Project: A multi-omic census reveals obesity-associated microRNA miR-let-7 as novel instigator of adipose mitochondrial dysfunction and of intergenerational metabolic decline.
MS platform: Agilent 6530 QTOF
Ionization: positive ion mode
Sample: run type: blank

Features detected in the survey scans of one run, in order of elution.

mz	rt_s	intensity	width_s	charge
90.936	443	8.8e2	30	-
104.960	443	7.4e2	5	-
329.195	443	7.3e2	4	-
391.285	443	1.7e3	10	-
270.243	443	1.5e3	3	-
379.262	443	1.3e3	9	-
64.104	443	1.0e3	16	-
407.215	443	9.9e2	10	-
102.210	443	8.4e2	24	-
369.125	443	3.5e3	2	-
261.132	443	1.7e3	15	-
767.530	443	1.5e3	3	-
501.160	443	1.3e3	4	-
405.301	443	1.1e3	3	-
360.339	443	1.0e3	6	-
331.209	444	9.7e2	2	-
335.214	444	7.3e2	7	-
898.612	444	1.7e3	4	1
136.054	444	1.1e3	4	-
131.162	444	8.1e2	10	-
487.171	444	8.0e2	5	-
353.340	445	7.8e2	9	-
434.200	445	7.8e2	6	-
352.338	445	1.8e3	43	-
178.122	445	1.2e3	25	-
279.162	445	9.5e2	5	-
360.345	445	8.1e2	3	-
273.169	446	1.2e3	13	-
274.274	446	8.9e2	10	-
831.487	446	1.9e3	4	1
458.277	446	1.6e3	7	-
200.236	446	7.9e2	15	-
443.304	447	2.8e3	17	1
399.269	447	1.4e3	4	-
355.250	447	1.2e3	2	-
284.330	447	9.0e2	3	-
297.245	447	7.7e2	3	-
145.080	447	2.3e3	4	-
276.170	447	1.5e3	6	-
900.455	447	1.4e3	3	-
159.025	447	1.4e3	17	-
915.418	447	1.1e3	4	-
426.311	447	1.0e3	7	-
394.318	447	9.3e2	2	-
243.134	447	8.3e2	5	-
340.360	447	2.6e3	2	-
229.272	447	1.1e3	39	-
501.173	447	9.2e2	3	-
787.461	448	2.4e3	4	1
483.248	448	1.6e3	4	-
478.294	448	1.5e3	2	-
405.298	448	9.8e2	2	-
360.340	448	9.5e2	13	-
560.377	448	9.1e2	2	-
421.481	448	8.3e2	4	-
410.347	448	7.6e2	4	-
516.351	448	1.2e3	3	1
415.300	448	8.5e2	4	-
294.945	448	7.9e2	2	-
147.080	449	1.1e3	4	-
743.435	449	2.0e3	4	1
366.317	449	1.1e3	3	-
64.102	449	8.7e2	8	-
331.212	449	8.4e2	7	-
406.209	449	2.0e3	4	-
570.599	449	8.7e2	9	-
434.196	449	8.1e2	3	-
699.406	450	1.5e3	3	-
477.285	450	8.7e2	5	-
116.107	450	7.9e2	11	-
342.291	450	7.6e2	5	-
472.326	450	1.6e3	2	-
136.057	450	1.1e3	7	-
471.274	450	7.3e2	3	-
341.284	450	2.0e3	11	-
435.325	450	7.6e2	4	-
441.191	451	3.3e3	2	1
323.124	451	1.9e3	3	-
586.383	451	9.1e2	5	-
639.407	451	3.5e3	3	1
595.383	451	2.5e3	3	1
426.308	451	1.4e3	5	-
427.236	451	1.3e3	3	-
405.289	451	1.3e3	2	-
655.380	451	1.2e3	3	-
379.261	451	1.0e3	8	-
309.125	451	8.4e2	3	-
428.305	451	2.0e3	3	-
273.164	451	1.1e3	2	-
901.438	451	1.1e3	9	1
414.310	451	9.9e2	3	-
459.276	451	9.6e2	6	-
896.490	451	8.9e2	4	-
271.157	451	8.7e2	6	-
959.965	452	1.6e3	49	-
611.352	452	9.8e2	5	-
239.152	452	9.1e2	3	-
768.535	452	8.5e2	5	-
915.412	452	1.7e3	4	1
145.080	452	2.5e3	2	-
